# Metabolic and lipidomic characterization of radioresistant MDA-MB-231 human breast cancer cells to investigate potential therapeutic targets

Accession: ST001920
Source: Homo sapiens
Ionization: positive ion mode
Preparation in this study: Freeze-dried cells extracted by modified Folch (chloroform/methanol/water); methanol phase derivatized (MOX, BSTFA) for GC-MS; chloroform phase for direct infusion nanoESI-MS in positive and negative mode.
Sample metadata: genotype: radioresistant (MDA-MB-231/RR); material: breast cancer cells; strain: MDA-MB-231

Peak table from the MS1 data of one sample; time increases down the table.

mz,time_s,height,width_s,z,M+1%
763.1,3,2.1e4,4,-,-
671.2,3,2.0e4,1,-,-
1035.4,3,3.1e4,4,-,-
706.5,3,2.3e4,8,-,-
1034.8,4,3.7e4,4,1,89
796.7,4,2.9e4,4,-,-
795.3,4,2.6e4,1,-,-
721.4,4,2.3e4,8,-,-
606.6,4,2.2e4,4,-,-
735.3,4,2.1e4,2,-,-
648.6,4,2.0e4,1,-,-
782.5,4,2.9e4,2,1,78
789.9,4,2.7e4,4,-,-
680.1,4,2.5e4,2,1,65
614.5,4,2.1e4,1,-,-
1035.3,4,3.8e4,4,-,-
784.6,4,3.7e4,2,-,-
821.2,4,3.3e4,6,-,-
704.4,4,3.0e4,7,-,-
836.9,4,2.4e4,2,-,-
984.5,4,2.1e4,3,-,-
1055.2,4,2.1e4,2,-,-
1039.7,4,2.1e4,4,-,-
744.5,4,2.0e4,3,-,-
586.2,4,4.0e4,2,-,-
783.7,4,3.0e4,2,-,-
641.5,4,2.6e4,3,-,-
630.8,4,2.2e4,3,-,-
830.7,4,2.1e4,3,-,-
594.8,4,4.1e4,1,-,-
1034.5,4,3.4e4,3,-,-
1033.0,4,2.4e4,4,-,-
733.7,4,2.4e4,2,-,-
774.1,4,2.2e4,3,-,-
583.2,4,2.0e4,1,-,-
832.7,4,3.0e4,5,-,-
1033.6,4,2.6e4,2,-,-
1026.4,4,2.5e4,1,-,-
537.4,4,2.1e4,1,-,-
960.4,4,2.0e4,1,-,-
532.4,4,3.2e4,3,-,-
986.1,4,2.6e4,3,-,-
703.7,4,2.5e4,2,-,-
984.7,4,2.4e4,5,-,-
1168.5,4,2.3e4,3,1,90
944.0,4,2.3e4,1,-,-
827.3,4,2.0e4,3,-,-
684.7,4,2.2e4,1,-,-
793.3,4,2.2e4,3,-,-
812.5,4,2.2e4,6,-,-
811.3,5,2.1e4,3,-,-
563.2,5,3.9e4,7,1,58
628.7,5,2.1e4,5,-,-
842.9,5,2.1e4,3,-,-
598.8,5,2.0e4,1,-,-
752.3,5,2.0e4,4,-,-
816.8,5,3.7e4,17,-,-
798.5,5,3.2e4,7,-,-
607.1,5,2.9e4,11,-,-
816.4,5,4.2e4,3,-,-
897.1,5,2.2e4,1,-,-
795.7,5,2.0e4,7,-,-
797.9,5,2.7e4,8,-,-
632.7,5,2.5e4,3,-,-
1041.3,5,2.3e4,5,-,-
1069.8,5,2.0e4,4,-,-
812.5,5,2.2e4,4,-,-
850.0,5,2.9e4,1,-,-
744.5,5,2.8e4,2,-,-
768.4,5,2.6e4,7,-,-
577.3,5,2.2e4,3,-,-
687.7,5,2.1e4,3,-,-
522.5,5,2.0e4,3,-,-
614.8,5,3.6e4,4,-,-
772.9,5,2.8e4,4,-,-
837.2,5,2.3e4,1,-,-
810.2,5,2.3e4,4,-,-
621.5,5,2.2e4,2,-,-
622.5,5,2.1e4,10,-,-
831.7,5,2.0e4,2,-,-
706.7,5,2.0e4,2,-,-
600.6,5,2.0e4,10,-,-
835.9,6,2.6e4,2,-,-
704.9,6,2.0e4,2,-,-
826.2,6,2.0e4,4,-,-
586.3,6,2.4e4,7,-,-
1168.4,6,2.2e4,8,-,-
894.3,6,2.2e4,2,-,-
669.1,6,2.1e4,2,-,-
630.8,6,2.0e4,2,-,-
523.0,6,2.0e4,2,-,-
758.1,6,3.0e4,4,-,-
792.4,6,2.9e4,3,-,-
596.3,6,2.1e4,5,-,-
778.4,6,2.1e4,4,-,-
794.2,6,2.0e4,4,-,-
1014.6,6,3.3e4,4,-,-
614.8,6,2.6e4,5,-,-
894.5,6,2.5e4,2,-,-
607.9,6,2.3e4,3,-,-
